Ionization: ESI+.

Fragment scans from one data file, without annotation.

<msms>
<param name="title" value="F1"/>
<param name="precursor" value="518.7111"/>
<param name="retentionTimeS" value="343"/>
<mass>86.097 104.107 184.073 459.251 500.308</mass>
<I>76 999 920 202 87</I>
</msms>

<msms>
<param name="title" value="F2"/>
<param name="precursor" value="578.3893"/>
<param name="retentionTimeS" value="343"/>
<mass>104.109 184.073 502.328 520.343</mass>
<I>247 233 85 999</I>
</msms>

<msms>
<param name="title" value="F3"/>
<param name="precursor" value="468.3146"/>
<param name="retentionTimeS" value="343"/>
<mass>44.049 86.095 104.107 184.073 327.288 450.301 468.313</mass>
<I>78 40 257 999 53 29 36</I>
</msms>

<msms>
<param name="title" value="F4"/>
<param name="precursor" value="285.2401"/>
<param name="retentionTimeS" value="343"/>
<mass>43.014 59.059 119.084 125.087 137.039</mass>
<I>172 999 172 172 197</I>
</msms>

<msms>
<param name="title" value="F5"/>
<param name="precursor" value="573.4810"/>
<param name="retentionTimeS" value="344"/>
<mass>57.070 71.085 79.056 81.070 83.084 95.085 97.100 107.090 109.099 121.095 121.101 123.116 133.102 135.117 163.146 237.218 263.237 573.480</mass>
<I>29 38 24 60 29 105 29 29 76 24 29 58 29 44 29 52 66 999</I>
</msms>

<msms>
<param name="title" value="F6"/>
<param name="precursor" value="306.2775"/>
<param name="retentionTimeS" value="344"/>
<mass>57.067 103.049 159.035 273.065</mass>
<I>999 874 874 874</I>
</msms>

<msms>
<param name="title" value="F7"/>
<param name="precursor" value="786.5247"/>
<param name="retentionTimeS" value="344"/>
<mass>600.507 601.514</mass>
<I>20 999</I>
</msms>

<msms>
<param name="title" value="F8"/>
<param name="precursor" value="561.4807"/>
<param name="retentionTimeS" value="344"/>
<mass>59.059 81.070 161.124 184.059 184.069 309.106 337.254 441.225 459.204 476.314 494.338 520.253 552.356 561.479</mass>
<I>197 197 197 197 401 172 197 172 598 172 802 197 197 999</I>
</msms>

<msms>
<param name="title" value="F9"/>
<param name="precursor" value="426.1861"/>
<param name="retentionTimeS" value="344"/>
<mass>57.066 83.051 113.148 216.056 254.242 285.238</mass>
<I>97 41 41 47 47 999</I>
</msms>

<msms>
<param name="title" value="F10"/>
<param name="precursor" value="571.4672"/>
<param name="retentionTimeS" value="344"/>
<mass>59.061 89.060 111.117 123.110 135.078 184.076 198.067 242.144 370.174 453.227 494.295 494.323 494.345 554.376</mass>
<I>86 176 75 75 86 999 75 75 75 75 86 439 176 75</I>
</msms>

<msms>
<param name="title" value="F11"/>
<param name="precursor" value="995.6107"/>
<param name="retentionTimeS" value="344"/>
<mass>408.207 452.284 454.288 478.257 480.283 500.300 514.210 514.236 516.251 516.283 518.255 518.322 520.332 534.137 578.171 873.440 934.482 995.602</mass>
<I>99 114 346 232 114 232 114 232 578 346 999 232 232 99 99 232 578 459</I>
</msms>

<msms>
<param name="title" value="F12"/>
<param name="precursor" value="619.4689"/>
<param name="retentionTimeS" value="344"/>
<mass>81.069 95.087 105.068 109.101 121.106 131.087 187.154 228.132 319.263 335.261 496.322 535.419 584.124 619.474</mass>
<I>96 293 197 197 197 84 84 84 84 867 84 84 84 999</I>
</msms>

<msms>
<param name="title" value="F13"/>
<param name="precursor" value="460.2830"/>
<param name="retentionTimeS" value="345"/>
<mass>44.048 81.068 81.075 91.054 93.067 105.067 145.090 232.222 240.899 243.265 288.243 288.269 306.253 306.287 337.273 386.239 442.229 442.267</mass>
<I>845 119 244 119 119 119 119 104 119 119 119 999 119 736 104 363 119 487</I>
</msms>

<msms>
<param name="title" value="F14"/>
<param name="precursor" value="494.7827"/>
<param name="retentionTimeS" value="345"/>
<mass>86.097 104.106 105.109 124.999 184.073 185.077 476.318 477.313</mass>
<I>105 801 82 21 999 103 66 71</I>
</msms>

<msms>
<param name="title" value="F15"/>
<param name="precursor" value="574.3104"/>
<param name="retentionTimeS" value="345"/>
<mass>67.052 81.067 83.088 86.099 95.084 97.098 104.105 109.100 122.104 182.083 184.070 239.233 240.230 261.224 262.052 313.281 496.337 574.307</mass>
<I>95 95 95 141 141 236 189 141 95 95 95 189 95 95 738 95 487 999</I>
</msms>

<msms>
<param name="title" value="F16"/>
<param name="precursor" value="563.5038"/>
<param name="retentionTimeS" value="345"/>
<mass>71.087 81.073 95.088 109.096 109.106 184.080 223.201 237.227 253.251 563.499</mass>
<I>30 90 30 30 61 61 26 61 61 999</I>
</msms>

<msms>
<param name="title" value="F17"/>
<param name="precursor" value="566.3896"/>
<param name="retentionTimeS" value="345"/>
<mass>59.058 104.109 168.989 184.069 208.207 283.277 310.333 311.261 327.326 327.336 476.269 476.318 494.255 494.324 506.278 508.312 508.347 548.527</mass>
<I>25 279 21 243 129 51 78 78 25 78 25 243 51 999 51 78 78 51</I>
</msms>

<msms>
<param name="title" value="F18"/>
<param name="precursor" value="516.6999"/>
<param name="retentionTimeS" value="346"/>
<mass>71.085 104.106 179.048 311.240 429.268 456.176 457.219 458.234</mass>
<I>86 999 86 98 86 299 500 299</I>
</msms>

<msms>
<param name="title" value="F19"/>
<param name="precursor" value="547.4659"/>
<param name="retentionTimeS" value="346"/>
<mass>67.050 69.070 81.070 86.094 95.086 97.103 104.106 121.100 135.120 184.075 219.212 237.223 258.101 337.273 502.299 502.324 520.340 547.466</mass>
<I>45 45 66 45 89 111 215 66 89 934 111 140 45 45 111 214 756 999</I>
</msms>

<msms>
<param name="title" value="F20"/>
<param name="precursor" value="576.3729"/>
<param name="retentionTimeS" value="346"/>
<mass>104.107 184.073 500.320 518.326</mass>
<I>405 321 94 999</I>
</msms>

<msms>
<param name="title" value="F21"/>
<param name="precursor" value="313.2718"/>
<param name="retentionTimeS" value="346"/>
<mass>43.052 57.068 67.053 67.055 71.086 81.067 85.092 85.099 91.051 95.086 99.115 103.078 109.099 117.068 146.062 160.053 169.156</mass>
<I>333 415 82 82 999 479 166 534 248 333 166 82 166 82 71 71 71</I>
</msms>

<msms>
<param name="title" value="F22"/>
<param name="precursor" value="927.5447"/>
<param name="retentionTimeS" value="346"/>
<mass>311.252 434.245 450.260 452.277 458.278 474.252 474.258 476.243 476.264 925.100</mass>
<I>31 31 31 285 156 156 125 61 999 27</I>
</msms>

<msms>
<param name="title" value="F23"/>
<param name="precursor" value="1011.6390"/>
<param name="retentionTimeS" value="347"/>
<mass>462.295 478.265 478.298 480.307 482.313 494.324 514.263 518.311 532.260 957.504</mass>
<I>87 99 202 301 202 999 87 202 99 87</I>
</msms>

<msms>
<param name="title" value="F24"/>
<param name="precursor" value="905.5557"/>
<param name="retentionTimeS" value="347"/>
<mass>311.257 313.262 434.261 436.292 452.275 453.287 454.291 518.318 905.568</mass>
<I>459 39 48 69 999 29 932 48 48</I>
</msms>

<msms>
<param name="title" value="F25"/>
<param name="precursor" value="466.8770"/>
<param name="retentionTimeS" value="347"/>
<mass>44.048 57.072 67.049 86.096 95.083 104.105 155.019 181.024 184.070 313.265 325.265 326.270 406.237</mass>
<I>204 87 87 100 87 304 87 87 999 204 304 508 100</I>
</msms>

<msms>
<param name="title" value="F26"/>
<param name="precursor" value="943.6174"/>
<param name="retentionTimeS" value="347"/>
<mass>335.241 447.281 466.287 468.349 476.260 476.285 490.306 490.334 549.451 549.493 943.608</mass>
<I>27 27 27 345 786 999 83 83 27 138 138</I>
</msms>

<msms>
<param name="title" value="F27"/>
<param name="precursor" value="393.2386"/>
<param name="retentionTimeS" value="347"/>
<mass>95.090 149.021 228.182</mass>
<I>874 999 874</I>
</msms>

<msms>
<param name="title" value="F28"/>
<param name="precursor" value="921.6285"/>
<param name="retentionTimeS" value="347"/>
<mass>62.064 313.269 436.272 450.327 454.295 468.294 468.343 921.637</mass>
<I>27 75 148 77 732 34 999 33</I>
</msms>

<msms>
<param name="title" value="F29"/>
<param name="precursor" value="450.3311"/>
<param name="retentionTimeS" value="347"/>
<mass>44.048 59.059 75.043 87.080 142.028 260.212 309.240 355.099 415.038</mass>
<I>598 401 172 172 172 172 999 172 401</I>
</msms>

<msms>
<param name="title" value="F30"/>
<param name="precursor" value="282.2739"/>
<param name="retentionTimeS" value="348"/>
<mass>59.064 82.998 121.103 151.021 249.977 282.275</mass>
<I>214 214 214 245 214 999</I>
</msms>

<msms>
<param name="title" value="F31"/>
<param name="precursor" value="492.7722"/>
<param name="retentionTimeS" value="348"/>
<mass>67.055 99.120 104.104 107.082 165.103 184.079 310.230 339.280 413.208 431.190 450.190 450.214 471.798</mass>
<I>214 214 999 214 214 999 214 500 214 500 245 744 214</I>
</msms>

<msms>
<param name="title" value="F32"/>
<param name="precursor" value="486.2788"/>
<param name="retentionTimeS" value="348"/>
<mass>44.048 95.082 97.099 130.126 135.117 145.048 155.002 173.015 186.114 198.041 216.053 219.152 236.198 270.202 310.241 343.308 345.260 478.290</mass>
<I>999 329 287 287 329 287 329 329 287 329 329 329 329 671 329 329 999 329</I>
</msms>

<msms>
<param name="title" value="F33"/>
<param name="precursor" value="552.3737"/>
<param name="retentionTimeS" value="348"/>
<mass>104.107 184.073 476.306 494.290 494.324</mass>
<I>415 388 119 21 999</I>
</msms>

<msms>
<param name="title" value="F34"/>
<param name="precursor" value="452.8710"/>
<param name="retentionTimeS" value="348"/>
<mass>44.051 83.084 95.086 121.099 123.119 135.120 153.131 220.214 255.108 280.256 281.264 311.256 312.259 435.318</mass>
<I>66 33 49 33 33 33 33 33 33 33 33 600 999 49</I>
</msms>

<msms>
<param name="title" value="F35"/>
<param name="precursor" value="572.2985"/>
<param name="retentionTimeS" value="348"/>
<mass>59.059 83.054 215.171 257.063 262.046 308.298 334.132 422.216 435.227 514.316 554.291 572.298</mass>
<I>999 428 428 489 999 999 428 428 489 428 489 999</I>
</msms>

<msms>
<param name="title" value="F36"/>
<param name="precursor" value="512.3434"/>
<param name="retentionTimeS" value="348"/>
<mass>42.033 44.049 59.060 62.058 313.274 371.288 436.287</mass>
<I>24 40 999 24 66 32 24</I>
</msms>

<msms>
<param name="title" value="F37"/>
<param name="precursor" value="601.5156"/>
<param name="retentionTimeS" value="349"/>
<mass>69.071 71.085 81.070 95.086 109.099 119.089 122.108 135.117 145.095 161.126 261.236 263.233 265.248 516.313 599.500 601.518</mass>
<I>33 14 66 66 33 14 33 33 16 16 33 49 49 33 49 999</I>
</msms>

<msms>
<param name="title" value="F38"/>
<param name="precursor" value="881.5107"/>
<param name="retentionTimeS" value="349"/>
<mass>257.930 283.011 599.503 603.521 604.514 604.538 881.510</mass>
<I>33 76 76 153 225 705 999</I>
</msms>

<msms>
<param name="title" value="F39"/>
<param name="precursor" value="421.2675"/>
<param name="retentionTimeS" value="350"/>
<mass>59.060 85.092 129.865 259.148</mass>
<I>999 489 428 428</I>
</msms>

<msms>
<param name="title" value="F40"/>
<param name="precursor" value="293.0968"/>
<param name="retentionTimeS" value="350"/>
<mass>91.051 141.007 164.041 165.045</mass>
<I>85 85 197 999</I>
</msms>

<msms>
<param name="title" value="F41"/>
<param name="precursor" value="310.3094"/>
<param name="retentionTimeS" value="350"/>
<mass>59.061 85.024 101.054 124.121 169.039 181.048 215.094 274.184</mass>
<I>999 671 329 287 287 329 287 287</I>
</msms>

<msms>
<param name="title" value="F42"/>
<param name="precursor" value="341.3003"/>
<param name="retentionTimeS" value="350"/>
<mass>57.070 69.074 71.086 83.084 85.100 95.085 109.098 137.123 165.067 165.076 204.051 226.071 229.035 265.059 305.061 326.299</mass>
<I>999 73 299 73 222 222 149 64 73 73 64 64 149 64 73 64</I>
</msms>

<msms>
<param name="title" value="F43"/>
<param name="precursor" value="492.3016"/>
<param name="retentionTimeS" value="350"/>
<mass>44.051 86.098 104.106 184.075 310.307 341.304 431.175</mass>
<I>20 20 244 246 20 999 20</I>
</msms>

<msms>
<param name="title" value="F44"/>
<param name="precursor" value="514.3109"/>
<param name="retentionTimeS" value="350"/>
<mass>44.049 59.061 83.083 135.113 141.088 155.006 161.958 179.173 184.069 198.042 213.157 263.214 312.254 341.311 373.274 373.309 455.219 496.290</mass>
<I>744 500 245 245 245 500 245 500 245 245 245 245 245 500 500 999 500 500</I>
</msms>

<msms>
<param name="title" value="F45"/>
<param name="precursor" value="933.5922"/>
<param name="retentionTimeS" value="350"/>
<mass>311.263 339.277 434.265 436.287 452.276 454.295 462.294 464.314 479.292 480.309 481.300 482.316 933.588</mass>
<I>31 25 34 77 821 590 73 62 92 999 25 508 67</I>
</msms>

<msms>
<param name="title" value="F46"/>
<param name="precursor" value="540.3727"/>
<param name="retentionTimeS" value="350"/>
<mass>59.059 104.106 184.071 341.296 464.308 482.270 482.313</mass>
<I>999 69 20 122 34 20 120</I>
</msms>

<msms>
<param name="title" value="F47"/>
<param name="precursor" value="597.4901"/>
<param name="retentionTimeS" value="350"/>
<mass>67.052 79.056 81.070 85.064 95.082 109.093 109.102 119.081 121.104 123.115 133.099 135.115 165.125 245.225 261.223 263.249 595.656 597.482</mass>
<I>28 28 28 28 42 14 42 14 28 42 14 28 28 28 42 28 28 999</I>
</msms>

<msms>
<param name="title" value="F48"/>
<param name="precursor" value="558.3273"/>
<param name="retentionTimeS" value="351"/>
<mass>59.057 59.063 85.065 173.136 232.977 232.992 309.114 339.288 437.182 482.313 497.226 515.129</mass>
<I>300 999 129 129 147 300 129 300 147 129 300 129</I>
</msms>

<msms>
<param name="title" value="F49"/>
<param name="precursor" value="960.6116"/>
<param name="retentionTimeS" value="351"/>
<mass>172.052 216.041 459.189 592.885 767.493 900.580 916.541 922.504 922.598</mass>
<I>270 648 270 270 270 324 999 324 999</I>
</msms>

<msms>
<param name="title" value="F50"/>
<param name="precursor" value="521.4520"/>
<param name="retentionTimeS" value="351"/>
<mass>97.103 104.106 105.112 184.071 185.076 462.243 478.240 503.315 503.353</mass>
<I>30 473 91 999 152 30 91 91 61</I>
</msms>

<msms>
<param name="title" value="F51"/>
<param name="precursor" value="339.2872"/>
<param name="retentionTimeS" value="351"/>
<mass>41.038 55.054 59.065 67.053 69.071 79.057 83.079 93.064 95.075 95.083 107.074 111.117 135.118 307.184</mass>
<I>197 598 197 401 999 197 401 401 197 598 197 401 401 172</I>
</msms>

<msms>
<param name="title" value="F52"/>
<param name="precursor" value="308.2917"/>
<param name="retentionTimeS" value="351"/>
<mass>55.054 72.042 112.074 129.019 162.010 291.100 308.294</mass>
<I>214 500 245 214 214 214 999</I>
</msms>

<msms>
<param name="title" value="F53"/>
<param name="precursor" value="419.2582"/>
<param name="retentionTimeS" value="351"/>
<mass>57.069 71.082 71.086 81.075 85.105 120.009 137.042 149.017 167.037 384.099</mass>
<I>197 197 802 197 598 197 172 999 172 172</I>
</msms>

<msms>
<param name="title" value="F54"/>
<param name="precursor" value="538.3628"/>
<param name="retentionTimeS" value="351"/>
<mass>59.060 281.046 282.051 283.051 339.293 462.295 480.313</mass>
<I>999 48 25 38 114 25 37</I>
</msms>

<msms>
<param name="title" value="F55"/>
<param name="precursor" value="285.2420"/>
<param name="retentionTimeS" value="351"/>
<mass>42.033 59.060 71.084 100.112 137.051 159.141</mass>
<I>99 999 99 86 201 86</I>
</msms>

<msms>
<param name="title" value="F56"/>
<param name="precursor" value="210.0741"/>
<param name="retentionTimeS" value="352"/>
<mass>77.037 105.033</mass>
<I>348 999</I>
</msms>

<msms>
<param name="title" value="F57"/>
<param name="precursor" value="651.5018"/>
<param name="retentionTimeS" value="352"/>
<mass>412.194 447.246 492.454 508.850 510.475 510.490</mass>
<I>57 65 57 65 477 999</I>
</msms>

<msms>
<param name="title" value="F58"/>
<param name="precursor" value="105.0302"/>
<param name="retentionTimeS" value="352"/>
<mass>44.049 46.035 51.020 67.962 77.039</mass>
<I>172 197 401 999 999</I>
</msms>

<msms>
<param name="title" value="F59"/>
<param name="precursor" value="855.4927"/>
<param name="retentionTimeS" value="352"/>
<mass>283.017 311.251 335.266 573.476 576.497 577.514 578.523 595.470 855.495</mass>
<I>85 23 23 72 36 148 540 999 221</I>
</msms>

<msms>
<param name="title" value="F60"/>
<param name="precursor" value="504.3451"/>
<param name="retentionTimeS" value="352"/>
<mass>104.107 195.003 341.299 443.253 461.264</mass>
<I>38 22 116 160 999</I>
</msms>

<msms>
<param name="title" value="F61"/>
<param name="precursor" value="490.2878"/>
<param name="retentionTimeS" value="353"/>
<mass>146.001 335.249 367.320 415.207 429.281 431.219 433.231 447.214 447.285</mass>
<I>40 153 92 20 172 20 50 30 999</I>
</msms>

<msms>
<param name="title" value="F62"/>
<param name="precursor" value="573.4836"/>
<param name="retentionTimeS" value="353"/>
<mass>55.053 69.070 81.069 81.070 97.099 105.076 135.113 151.147 173.123 220.214 237.229 257.081 433.228 481.438 496.425 573.484</mass>
<I>28 87 28 28 58 28 28 25 28 25 28 25 25 25 25 999</I>
</msms>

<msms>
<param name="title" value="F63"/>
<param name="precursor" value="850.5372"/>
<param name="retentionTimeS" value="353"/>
<mass>573.486</mass>
<I>999</I>
</msms>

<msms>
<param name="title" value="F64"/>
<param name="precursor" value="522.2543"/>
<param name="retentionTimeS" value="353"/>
<mass>86.090 86.096 104.109 184.075 186.077 461.201 464.282 468.514 479.214 504.336 522.247</mass>
<I>27 83 240 999 56 185 56 24 153 56 139</I>
</msms>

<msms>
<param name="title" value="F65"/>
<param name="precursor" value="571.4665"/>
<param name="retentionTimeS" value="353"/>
<mass>67.053 69.070 79.061 81.070 83.086 93.072 97.102 105.071 107.084 109.099 121.101 123.119 135.115 149.129 237.216 261.222 371.223 571.469</mass>
<I>11 44 11 104 55 22 44 22 33 33 68 22 55 22 33 22 22 999</I>
</msms>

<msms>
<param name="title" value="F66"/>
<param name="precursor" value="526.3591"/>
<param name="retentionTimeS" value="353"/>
<mass>59.060 104.107 184.071 450.298 468.307</mass>
<I>81 571 502 158 999</I>
</msms>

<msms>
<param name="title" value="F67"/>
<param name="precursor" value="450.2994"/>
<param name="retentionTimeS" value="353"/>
<mass>44.051 59.059 155.000 155.010 258.076 265.077 285.245 309.198 365.221 414.196 432.207</mass>
<I>999 306 101 206 88 101 306 101 88 206 88</I>
</msms>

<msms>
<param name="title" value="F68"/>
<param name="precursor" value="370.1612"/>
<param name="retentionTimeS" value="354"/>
<mass>44.048 62.059 75.048 95.082 109.089 109.101 155.101 173.033 198.137 229.120 229.141 334.114 352.156</mass>
<I>354 120 34 80 39 200 120 39 39 80 999 39 80</I>
</msms>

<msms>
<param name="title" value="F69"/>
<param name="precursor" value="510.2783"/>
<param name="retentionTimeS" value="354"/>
<mass>44.048 59.059 184.074 311.240 311.272 434.261</mass>
<I>41 999 60 41 41 41</I>
</msms>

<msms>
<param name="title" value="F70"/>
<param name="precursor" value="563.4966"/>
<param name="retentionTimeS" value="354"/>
<mass>62.059 69.069 71.086 83.085 89.075 109.100 123.115 137.132 234.155 285.239 339.300 422.345 563.500</mass>
<I>93 93 46 46 40 46 46 46 40 186 40 46 999</I>
</msms>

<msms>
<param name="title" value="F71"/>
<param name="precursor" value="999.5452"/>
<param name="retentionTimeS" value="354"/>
<mass>478.285 478.298 500.258 500.270 522.204 522.239 522.252 877.445</mass>
<I>201 236 40 81 40 160 999 40</I>
</msms>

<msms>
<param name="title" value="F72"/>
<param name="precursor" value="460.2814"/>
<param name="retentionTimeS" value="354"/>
<mass>44.050 142.023 170.109 245.229 263.233 417.270</mass>
<I>999 44 44 50 50 44</I>
</msms>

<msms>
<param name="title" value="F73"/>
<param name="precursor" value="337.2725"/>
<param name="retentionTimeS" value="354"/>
<mass>55.053 57.069 59.061 67.055 69.067 79.056 91.051 95.083 107.084 109.101 119.095 123.115 154.086</mass>
<I>27 24 999 83 83 27 27 171 138 83 27 55 55</I>
</msms>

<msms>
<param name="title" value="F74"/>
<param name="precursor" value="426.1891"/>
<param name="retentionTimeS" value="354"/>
<mass>44.050 74.097 121.064 127.159 139.109 158.091 184.071 203.138 213.122 236.162 259.145 267.159 285.154 285.242</mass>
<I>999 172 197 172 401 172 197 172 197 401 172 598 197 802</I>
</msms>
